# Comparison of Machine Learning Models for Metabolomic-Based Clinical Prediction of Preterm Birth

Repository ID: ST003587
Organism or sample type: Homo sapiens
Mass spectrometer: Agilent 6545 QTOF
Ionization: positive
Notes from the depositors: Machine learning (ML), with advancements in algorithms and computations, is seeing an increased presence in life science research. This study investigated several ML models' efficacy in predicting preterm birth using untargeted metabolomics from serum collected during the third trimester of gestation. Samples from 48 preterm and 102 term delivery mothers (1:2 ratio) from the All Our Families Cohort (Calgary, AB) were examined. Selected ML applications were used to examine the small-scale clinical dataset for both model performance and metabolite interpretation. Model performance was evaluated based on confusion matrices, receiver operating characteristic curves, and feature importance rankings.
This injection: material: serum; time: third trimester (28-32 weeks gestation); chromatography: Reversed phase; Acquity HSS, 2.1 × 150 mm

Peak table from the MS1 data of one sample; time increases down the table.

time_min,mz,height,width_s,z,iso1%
8.20,183.069,7.7e2,4,-,-
8.20,414.298,2.0e3,3,1,29
8.20,432.309,1.6e3,3,1,24
8.20,259.128,1.0e3,3,-,-
8.20,373.217,7.5e2,4,-,-
8.21,472.301,5.0e3,3,1,21
8.21,179.143,3.4e3,4,-,-
8.21,219.135,2.1e3,4,-,-
8.21,347.265,9.0e2,4,-,-
8.21,319.150,8.4e2,6,-,-
8.22,129.561,9.1e2,4,-,-
8.22,244.637,7.3e2,3,-,-
8.22,421.182,1.9e3,3,-,-
8.22,265.176,1.8e3,6,-,-
8.23,439.192,1.2e3,4,-,-
8.23,299.146,4.1e3,4,1,15
8.24,233.151,2.4e3,5,1,14
8.24,255.098,1.5e3,4,-,-
8.24,563.374,1.5e3,7,1,36
8.24,264.096,1.1e3,4,-,-
8.24,242.115,7.1e2,5,-,-
8.25,248.162,1.1e3,5,-,-
8.25,608.373,8.0e2,11,-,-
8.25,240.120,2.7e3,5,-,-
8.25,253.141,1.4e3,7,-,-
8.26,176.143,3.1e3,4,1,16
8.26,343.207,2.2e3,4,1,21
8.26,586.359,1.1e3,11,-,-
8.26,275.123,1.0e3,5,-,-
8.26,213.147,8.0e2,5,-,-
8.26,469.239,7.4e2,7,-,-
8.26,322.126,7.1e2,3,-,-
8.26,155.570,6.8e2,4,-,-
8.27,425.134,1.2e3,4,1,30
8.27,287.161,7.5e2,5,-,-
8.27,387.178,2.1e3,4,1,23
8.27,404.205,1.6e3,4,-,-
8.27,564.346,1.2e3,11,2,59
8.27,323.145,7.3e2,7,-,-
8.27,418.253,6.6e2,13,-,-
8.28,405.187,1.5e3,6,1,25
8.28,189.090,1.0e3,5,-,-
8.28,321.130,6.7e2,5,-,-
8.29,542.835,7.1e2,11,2,40
8.29,207.135,2.9e3,4,1,14
8.29,295.150,1.9e3,9,-,-
8.29,349.161,1.5e3,7,1,24
8.29,291.205,6.7e2,3,-,-
8.30,262.177,4.2e3,4,-,-
8.30,335.182,3.7e3,5,1,20
8.30,359.181,3.6e3,10,1,21
8.30,259.129,3.1e3,8,1,16
8.30,520.822,6.8e2,10,-,-
8.30,285.205,4.7e3,3,1,15
8.30,303.216,4.1e3,3,1,14
8.30,347.180,1.7e3,4,-,-
8.31,191.598,1.5e3,4,-,-
8.31,542.333,1.3e3,11,-,-
8.31,171.085,1.2e3,3,-,-
8.31,327.155,7.8e2,5,-,-
8.32,374.226,7.7e2,11,-,-
8.33,341.169,1.7e3,5,1,21
8.33,520.320,1.3e3,10,-,-
8.33,379.171,2.0e3,5,1,22
8.34,433.254,8.8e2,7,-,-
8.34,681.435,8.4e2,14,-,-
8.34,126.075,7.9e2,3,-,-
8.34,393.187,3.3e3,4,1,22
8.36,272.200,6.8e2,5,-,-
8.36,637.410,1.4e3,12,-,-
8.36,498.307,1.3e3,12,-,-
8.36,235.130,1.0e3,4,-,-
8.37,281.171,1.6e3,6,1,15
8.37,279.192,1.4e3,5,-,-
8.37,322.125,7.6e2,4,-,-
8.38,255.156,3.1e3,3,1,13
8.38,309.166,1.4e3,6,-,-
8.38,316.283,1.3e3,3,-,-
8.38,476.294,1.1e3,10,2,55
8.38,337.197,7.2e2,5,-,-
8.39,351.214,1.3e3,4,-,-
8.39,407.202,1.3e3,11,1,24
8.39,204.090,1.2e3,4,2,26
8.39,225.147,1.1e3,5,-,-
8.39,333.166,3.0e3,4,1,21
8.39,341.119,2.8e3,4,1,16
8.39,369.225,1.4e3,4,1,29
8.40,251.162,1.2e3,6,-,-
8.40,479.259,8.3e2,3,-,-
8.40,123.080,7.3e2,6,-,-
8.40,593.385,2.1e3,12,-,-
8.40,315.134,7.1e2,3,-,-
8.41,472.301,3.8e3,3,1,25
8.41,414.298,1.4e3,3,1,24
8.41,450.320,3.5e3,3,1,23
8.41,313.065,8.3e2,4,-,-
8.41,432.308,7.9e2,4,-,-
8.42,269.171,3.7e3,4,1,14
8.42,121.028,2.4e3,4,-,-
8.42,324.037,2.1e3,5,1,18
